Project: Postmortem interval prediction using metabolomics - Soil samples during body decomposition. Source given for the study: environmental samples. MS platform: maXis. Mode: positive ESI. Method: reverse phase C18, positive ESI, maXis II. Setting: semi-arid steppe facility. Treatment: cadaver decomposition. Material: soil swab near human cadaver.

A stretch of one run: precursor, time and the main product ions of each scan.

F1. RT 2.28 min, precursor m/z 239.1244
large [25-100%]:
221.1021 239.1204
medium [5-25%]:
105.0356 111.0230 113.1327 118.0999 123.0399 163.0521 163.0802 165.0651 182.0906 193.1693 199.0632 215.0467 231.0903 233.0644

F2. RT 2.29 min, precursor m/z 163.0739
large [25-100%]:
163.0739
medium [5-25%]:
105.0333

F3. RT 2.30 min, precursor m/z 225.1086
large [25-100%]:
207.1363 225.1118
medium [5-25%]:
85.0233 97.9650 108.0738 109.1040 123.1153 131.0646 143.1066 161.0980 206.1349
small [0-5%]:
111.0428 151.0701 189.1209 207.1000 208.1268

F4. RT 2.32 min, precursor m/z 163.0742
large [25-100%]:
105.0298 163.0718
medium [5-25%]:
85.0666 106.0315

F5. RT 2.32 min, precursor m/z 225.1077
large [25-100%]:
225.1107
medium [5-25%]:
99.0446 109.1022 123.1188 133.1070 155.0563 167.0717 181.0171 181.0514 184.0267 187.0046 207.1184 207.1389 208.1407 223.0294

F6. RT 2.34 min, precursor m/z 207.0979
large [25-100%]:
174.0698 207.1009
medium [5-25%]:
100.9597 109.0577 149.0748 151.0834 167.1445 179.0010 181.0343 191.1367 199.0672

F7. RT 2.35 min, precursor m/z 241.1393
large [25-100%]:
241.1413
medium [5-25%]:
98.9582 99.0408 105.0118 119.0512 121.0576 127.0447 143.0903 156.1144 167.0729 169.0524 177.0937 179.0629 181.0164 183.1004 183.1692 197.1192 215.0299 223.1337 224.1320 225.1534 227.0883 227.1961 231.0938 232.0948
small [0-5%]:
139.0742 179.8255 239.1007

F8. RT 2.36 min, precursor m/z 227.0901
large [25-100%]:
155.0715 181.0524 227.0880
medium [5-25%]:
107.0898 111.9828 149.0623 167.0706 167.1053 209.0767 209.1136
small [0-5%]:
110.9762 123.0461 125.1044 140.0214 140.0458 151.0489 178.9902 180.0402 181.0162 195.0897 209.1855 210.0790 211.0959 222.0219

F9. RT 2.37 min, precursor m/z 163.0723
large [25-100%]:
105.0076 105.0370 136.1778 145.0932

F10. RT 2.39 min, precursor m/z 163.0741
large [25-100%]:
163.0717
medium [5-25%]:
104.9922 105.0317 113.9591 120.0822 127.1132 145.0643

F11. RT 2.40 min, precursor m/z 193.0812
large [25-100%]:
193.0831
medium [5-25%]:
106.0763 157.1153
small [0-5%]:
177.0966

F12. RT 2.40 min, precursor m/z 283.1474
large [25-100%]:
283.1473
medium [5-25%]:
93.0630 97.0846 107.0881 115.0783 116.1080 149.1361 165.0938 167.1012 171.1346 173.1418 177.1678 189.9907 203.0261 217.0698 245.1534 247.2143 247.2442 259.0803 260.0106 261.0556 265.1124 265.2569 266.1066 281.1742
small [0-5%]:
167.1552 267.1413 281.1296

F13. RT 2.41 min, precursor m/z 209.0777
large [25-100%]:
209.0776
small [0-5%]:
105.0344 112.9847 149.0601 153.0903 167.1055 175.1004 179.0586 191.0769 193.0877

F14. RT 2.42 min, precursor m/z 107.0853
large [25-100%]:
107.0835
medium [5-25%]:
78.4905 91.0516

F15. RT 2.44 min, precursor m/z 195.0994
large [25-100%]:
195.0983
medium [5-25%]:
107.0374 107.0897 125.0469 151.1002 167.1077 172.9713
small [0-5%]:
111.0769 121.1078 134.9942 135.1118 139.0531 149.0477 177.0875 177.1159

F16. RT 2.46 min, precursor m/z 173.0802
large [25-100%]:
113.0588 131.0717 173.0764
medium [5-25%]:
85.0642 95.0525 109.0955 113.0024 113.0292 127.1088 131.9318 135.8187 143.9911 144.1131 150.0106 155.0738 155.0975 156.0702
small [0-5%]:
114.0585 154.0980

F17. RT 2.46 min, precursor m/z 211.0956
large [25-100%]:
99.0318 105.0349 111.0845 149.0555 161.0308 167.0721 169.0366 177.0597 184.0588 193.1073 204.9848
medium [5-25%]:
150.0020 175.0977

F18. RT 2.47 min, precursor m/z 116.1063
large [25-100%]:
116.1051
medium [5-25%]:
97.0716

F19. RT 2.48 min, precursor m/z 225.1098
large [25-100%]:
225.1096
medium [5-25%]:
189.0922 207.1037 207.1351
small [0-5%]:
93.0720 98.9469 123.0841 133.0932 143.1107 143.9995 148.0440 161.1230 165.0738 165.0909 169.1214 177.0542 179.1392 182.0745 187.0355 197.1025 197.1532 199.0615 209.1138 209.1561

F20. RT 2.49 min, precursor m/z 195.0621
large [25-100%]:
195.0618
small [0-5%]:
111.0372 159.0700 163.0437 177.0970 179.0675

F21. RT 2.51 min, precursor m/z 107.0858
large [25-100%]:
107.0852
medium [5-25%]:
91.0612

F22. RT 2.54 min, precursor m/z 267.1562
large [25-100%]:
125.0960 267.1532
medium [5-25%]:
141.0534 153.0515 165.0789 169.0936 172.9584 179.1777 185.1022 193.0575 207.0957 215.0115 215.1438 227.1383 229.1254 246.0579 251.1479 251.2187

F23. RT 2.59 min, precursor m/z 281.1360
large [25-100%]:
265.1440 281.1351
medium [5-25%]:
97.0868 111.0819 115.1125 123.1160 125.0875 141.0455 169.1234 171.0732 177.0714 177.0913 179.0969 192.1078 193.1028 201.1118 221.0775 223.0960 229.1167 237.0548 247.0710 247.2452 259.0211 261.0815 262.1146 265.0998 265.2637 279.2290

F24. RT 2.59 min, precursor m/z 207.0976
large [25-100%]:
99.0434 107.0830 109.0657 115.0593 127.1008 161.0981 171.0574 185.0857 189.1212 190.1047 191.1053 192.9821

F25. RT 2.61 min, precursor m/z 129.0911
large [25-100%]:
111.0821
medium [5-25%]:
87.0604
small [0-5%]:
84.0888

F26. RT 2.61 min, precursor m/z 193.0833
large [25-100%]:
157.0866 161.0536 175.0786 175.0986 193.0857
medium [5-25%]:
85.0624 95.0816 105.0719 108.0880 111.0819 129.0692 133.0677 136.0210 145.1044 147.1136 149.1002 162.0652 167.0723 177.0887

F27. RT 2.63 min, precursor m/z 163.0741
large [25-100%]:
105.0335 163.0722
medium [5-25%]:
109.0681 109.1022 145.0785
small [0-5%]:
103.0796

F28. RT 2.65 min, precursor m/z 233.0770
large [25-100%]:
233.0732
medium [5-25%]:
97.0902 105.0090 105.0349 115.0796 121.1022 122.0130 125.0956 135.1209 143.1044 181.1046 195.0524 205.0198 217.1449 226.1275
small [0-5%]:
183.0320 204.0597 215.0197

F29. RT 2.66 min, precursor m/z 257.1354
large [25-100%]:
257.1334
medium [5-25%]:
105.0328 106.0434 116.1093 129.0921 155.0681 179.1187 180.0065 181.0786 223.1252 233.1900 239.0813 239.9882
small [0-5%]:
199.1286 216.9568 238.9142

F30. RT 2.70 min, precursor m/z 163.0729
large [25-100%]:
105.0330 163.0728
medium [5-25%]:
80.0582 106.0381 121.0670 129.0530
small [0-5%]:
115.1072
